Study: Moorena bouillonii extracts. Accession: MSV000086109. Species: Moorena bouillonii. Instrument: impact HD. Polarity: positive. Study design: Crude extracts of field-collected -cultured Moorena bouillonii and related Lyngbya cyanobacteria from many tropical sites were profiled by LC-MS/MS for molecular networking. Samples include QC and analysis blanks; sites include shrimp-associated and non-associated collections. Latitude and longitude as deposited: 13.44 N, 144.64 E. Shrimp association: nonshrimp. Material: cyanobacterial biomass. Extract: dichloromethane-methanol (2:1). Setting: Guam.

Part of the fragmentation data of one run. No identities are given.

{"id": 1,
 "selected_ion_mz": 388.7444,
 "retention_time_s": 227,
 "peaks": [[120.054, 1000], [134.072, 701], [100.083, 500], [248.150, 247], [86.065, 188], [216.121, 172], [343.192, 133], [371.226, 116], [114.065, 110], [142.062, 107], [135.076, 101], [121.058, 97], [213.179, 93], [343.230, 83], [275.164, 72], [172.103, 69], [340.251, 62], [105.042, 58], [276.147, 52], [156.080, 38], [249.152, 38], [185.146, 38]]}

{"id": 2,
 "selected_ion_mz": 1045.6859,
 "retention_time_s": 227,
 "peaks": [[326.198, 1000], [1045.685, 671], [294.170, 342], [213.107, 269], [327.201, 192], [1013.657, 162], [144.042, 146], [142.063, 128], [817.535, 122], [1014.663, 99], [196.115, 81], [439.287, 77], [340.214, 74], [211.127, 73], [818.539, 67], [720.482, 63], [607.395, 61], [295.173, 60], [969.668, 54], [181.078, 51], [100.083, 49], [185.109, 47]]}

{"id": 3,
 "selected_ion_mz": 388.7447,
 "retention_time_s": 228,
 "peaks": [[120.054, 1000], [134.072, 830], [100.083, 481], [248.151, 230], [86.065, 169], [343.193, 141], [371.227, 113], [216.122, 110], [114.064, 101], [213.179, 90], [142.063, 74], [343.231, 69], [172.102, 67], [275.162, 63], [121.057, 56], [276.149, 53], [135.075, 48], [105.041, 45], [258.134, 44], [128.082, 39], [249.152, 39], [156.080, 37]]}

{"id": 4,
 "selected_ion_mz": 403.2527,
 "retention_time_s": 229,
 "peaks": [[120.054, 1000], [100.083, 359], [248.150, 206], [191.124, 165], [257.212, 103], [121.058, 102], [105.042, 95], [105.005, 93], [217.143, 80], [273.208, 68], [275.224, 56], [216.122, 52], [258.215, 47], [163.126, 43], [274.211, 39], [173.113, 38], [255.198, 37], [203.128, 36], [400.311, 35], [249.154, 34], [192.128, 31], [97.036, 31]]}

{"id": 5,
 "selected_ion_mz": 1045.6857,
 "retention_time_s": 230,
 "peaks": [[326.198, 1000], [1045.686, 616], [294.170, 355], [213.106, 257], [327.202, 185], [1013.658, 152], [142.063, 149], [144.042, 139], [817.535, 126], [1014.661, 86], [211.128, 79], [439.286, 78], [340.215, 71], [210.132, 69], [818.539, 67], [295.174, 63], [181.078, 58], [607.397, 55], [720.482, 55], [969.668, 55], [100.083, 53], [196.115, 51]]}

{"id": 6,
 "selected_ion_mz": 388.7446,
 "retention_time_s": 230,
 "peaks": [[120.055, 1000], [134.071, 724], [100.083, 473], [248.151, 194], [216.122, 175], [86.065, 154], [343.196, 127], [142.063, 107], [371.227, 106], [114.065, 101], [343.229, 79], [135.074, 79], [213.180, 67], [275.161, 62], [121.057, 59], [149.000, 59], [172.102, 58], [387.242, 57], [249.154, 56], [156.080, 54], [105.042, 44], [276.146, 43]]}

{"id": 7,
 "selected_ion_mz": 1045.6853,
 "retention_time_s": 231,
 "peaks": [[326.198, 1000], [1045.685, 592], [294.170, 359], [213.106, 246], [327.201, 178], [1013.658, 148], [144.042, 126], [817.537, 118], [142.063, 111], [210.132, 91], [1014.660, 87], [211.128, 85], [439.287, 66], [818.539, 64], [340.214, 64], [295.174, 57], [720.482, 56], [181.077, 52], [969.666, 50], [607.395, 45], [185.109, 40], [100.083, 39]]}

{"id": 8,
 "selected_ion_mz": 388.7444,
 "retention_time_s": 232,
 "peaks": [[120.054, 1000], [100.083, 572], [134.072, 500], [149.000, 334], [307.213, 265], [248.150, 258], [178.065, 217], [86.065, 216], [105.041, 206], [119.058, 189], [172.101, 164], [133.079, 143], [275.160, 139], [135.093, 133], [386.258, 117], [214.184, 110], [279.096, 110], [343.194, 109], [109.074, 106], [386.296, 105], [135.072, 103], [171.097, 103]]}

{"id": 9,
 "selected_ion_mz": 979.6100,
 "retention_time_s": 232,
 "peaks": [[337.240, 1000], [224.149, 544], [338.243, 212], [225.152, 80], [547.384, 57], [324.219, 54], [437.307, 47], [339.246, 26], [548.387, 21], [660.470, 20], [196.151, 20], [628.407, 14], [438.312, 13], [325.223, 11]]}

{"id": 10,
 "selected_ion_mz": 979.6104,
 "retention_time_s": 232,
 "peaks": [[337.240, 1000], [224.149, 612], [338.243, 219], [225.152, 84], [324.219, 56], [547.384, 56], [437.308, 51], [339.246, 26], [196.152, 23], [548.387, 18], [660.470, 17], [628.409, 14], [211.128, 12], [438.311, 11], [325.222, 10]]}

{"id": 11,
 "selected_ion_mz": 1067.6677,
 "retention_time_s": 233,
 "peaks": [[1067.667, 1000], [1065.652, 102], [294.169, 18], [326.199, 14], [327.202, 5]]}

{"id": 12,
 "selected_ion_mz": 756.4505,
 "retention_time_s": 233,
 "peaks": [[324.219, 1000], [437.307, 634], [211.127, 403], [325.222, 200], [126.030, 176], [438.310, 168], [628.407, 144], [196.115, 113], [274.132, 71], [142.063, 64], [629.409, 57], [98.031, 45], [212.130, 42], [195.130, 40], [86.065, 29], [439.312, 28], [193.114, 25], [280.226, 22], [753.443, 22], [377.258, 20], [239.124, 20], [754.445, 18]]}

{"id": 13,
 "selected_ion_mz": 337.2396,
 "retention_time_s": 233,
 "peaks": [[224.148, 1000], [139.088, 279], [196.152, 220], [121.074, 184], [225.150, 102], [93.039, 100], [95.055, 74], [145.076, 70], [91.023, 66], [111.089, 63], [109.073, 62], [107.058, 60], [79.021, 55], [335.229, 55], [337.240, 52], [105.041, 52], [182.043, 51], [119.059, 50], [135.092, 47], [277.206, 44], [69.035, 43], [81.037, 41]]}

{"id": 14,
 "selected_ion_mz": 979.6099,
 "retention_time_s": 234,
 "peaks": [[337.240, 1000], [224.149, 558], [338.243, 221], [225.152, 79], [547.383, 55], [324.219, 52], [437.307, 49], [339.246, 27], [196.152, 23], [660.471, 21], [548.386, 20], [628.407, 17], [438.309, 12]]}

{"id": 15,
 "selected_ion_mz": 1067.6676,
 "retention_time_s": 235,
 "peaks": [[1067.666, 1000], [1065.650, 106], [294.170, 17], [326.199, 11], [566.356, 10], [530.374, 8], [952.607, 6], [602.335, 6], [555.282, 6], [604.331, 5]]}

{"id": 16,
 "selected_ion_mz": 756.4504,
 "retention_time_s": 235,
 "peaks": [[324.218, 1000], [437.307, 642], [211.127, 450], [325.222, 226], [126.029, 209], [438.311, 167], [628.407, 142], [196.114, 111], [274.131, 70], [142.063, 65], [629.410, 56], [212.129, 51], [86.066, 49], [98.031, 46], [195.130, 36], [439.314, 32], [753.436, 27], [348.279, 27], [239.123, 27], [193.114, 25], [326.225, 24], [197.117, 20]]}

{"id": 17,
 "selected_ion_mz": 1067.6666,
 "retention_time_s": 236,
 "peaks": [[1067.666, 1000], [1065.652, 85], [294.170, 14], [326.198, 12], [530.379, 12], [555.284, 10], [602.337, 9], [566.356, 8]]}

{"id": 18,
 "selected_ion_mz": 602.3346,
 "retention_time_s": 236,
 "peaks": [[530.380, 1000], [531.383, 296], [444.304, 285], [566.357, 122], [445.308, 69], [306.156, 51], [532.386, 47], [278.161, 45], [236.111, 44], [568.355, 38], [567.360, 38], [210.130, 29], [602.333, 25], [401.211, 22], [257.161, 22], [307.163, 19], [220.079, 10]]}

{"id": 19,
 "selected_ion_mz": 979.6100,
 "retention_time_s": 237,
 "peaks": [[337.240, 1000], [224.149, 575], [338.243, 203], [530.380, 116], [225.152, 94], [566.360, 84], [602.338, 61], [324.219, 52], [547.383, 50], [437.307, 49], [514.384, 48], [604.331, 42], [531.380, 37], [567.360, 31], [548.385, 31], [568.355, 29], [550.364, 27], [603.334, 24], [339.246, 23], [555.282, 23], [196.151, 22], [546.374, 19]]}

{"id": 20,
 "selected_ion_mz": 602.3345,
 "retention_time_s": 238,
 "peaks": [[530.379, 1000], [444.304, 309], [531.383, 296], [566.356, 133], [445.307, 74], [532.386, 55], [236.110, 52], [306.157, 45], [278.160, 43], [567.360, 42], [568.355, 39], [187.093, 29], [602.335, 28], [135.056, 27], [210.130, 24], [307.163, 18], [446.312, 13], [257.161, 13], [401.211, 12], [220.078, 11]]}

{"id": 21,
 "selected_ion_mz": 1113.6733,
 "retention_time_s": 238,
 "peaks": [[1113.673, 1000], [1095.661, 870], [582.354, 549], [1096.665, 508], [1110.681, 493], [492.356, 392], [1109.680, 355], [494.356, 351], [584.351, 325], [1111.673, 323], [546.376, 306], [514.384, 297], [583.356, 266], [1097.668, 206], [493.361, 202], [530.379, 199], [550.362, 187], [528.379, 173], [1081.649, 154], [495.359, 143], [547.378, 131], [529.381, 125]]}

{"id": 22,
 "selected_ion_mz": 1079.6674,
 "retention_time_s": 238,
 "peaks": [[514.385, 1000], [550.362, 777], [515.388, 340], [552.360, 263], [551.365, 253], [1079.667, 223], [555.282, 113], [553.362, 79], [516.390, 61], [548.200, 36], [556.285, 27], [326.198, 26], [550.200, 24], [428.308, 22], [549.203, 20], [1077.654, 16], [554.364, 15], [294.170, 11]]}

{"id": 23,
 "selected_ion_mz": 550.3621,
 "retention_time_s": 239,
 "peaks": [[514.385, 1000], [428.309, 357], [515.388, 311], [429.313, 101], [516.390, 55], [550.360, 21], [430.316, 13]]}

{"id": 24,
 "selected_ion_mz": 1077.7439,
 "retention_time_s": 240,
 "peaks": [[514.385, 1000], [550.362, 745], [515.388, 298], [551.365, 237], [552.360, 235], [553.362, 61], [516.391, 52], [428.309, 25], [548.201, 24]]}

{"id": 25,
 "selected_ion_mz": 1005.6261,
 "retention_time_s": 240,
 "peaks": [[337.240, 1000], [224.149, 460], [338.243, 208], [514.384, 65], [547.383, 65], [225.152, 64], [437.307, 38], [660.470, 37], [324.219, 36], [550.362, 33], [339.246, 26], [492.358, 21], [515.386, 21], [548.387, 21], [851.568, 20], [628.408, 19], [196.151, 15], [661.471, 15], [552.361, 14], [438.312, 11], [551.365, 11], [852.568, 10]]}

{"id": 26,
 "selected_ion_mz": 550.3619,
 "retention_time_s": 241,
 "peaks": [[514.385, 1000], [428.309, 375], [515.388, 308], [429.312, 106], [516.391, 53], [550.361, 22], [430.314, 14]]}

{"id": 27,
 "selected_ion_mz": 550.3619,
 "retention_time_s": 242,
 "peaks": [[514.384, 1000], [428.309, 378], [515.388, 310], [429.312, 103], [516.391, 55], [550.361, 22], [430.315, 14]]}

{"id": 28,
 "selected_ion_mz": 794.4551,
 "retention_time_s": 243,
 "peaks": [[156.080, 1000], [794.455, 489], [290.146, 323], [128.082, 317], [213.143, 275], [182.098, 124], [709.401, 121], [552.288, 109], [467.234, 101], [157.083, 95], [243.156, 90], [100.083, 74], [582.298, 72], [291.149, 65], [667.352, 56], [710.403, 54], [553.292, 46], [214.147, 37], [750.465, 30], [405.216, 30], [468.236, 29], [681.407, 29]]}

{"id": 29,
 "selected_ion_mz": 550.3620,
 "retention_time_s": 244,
 "peaks": [[514.384, 1000], [428.309, 368], [515.387, 302], [429.312, 101], [516.390, 50], [550.361, 21], [430.315, 15]]}

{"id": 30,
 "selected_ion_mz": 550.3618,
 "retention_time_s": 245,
 "peaks": [[514.384, 1000], [428.309, 397], [515.388, 313], [429.312, 109], [516.390, 52], [398.725, 27], [550.361, 20], [430.315, 14], [399.225, 13], [162.070, 11]]}
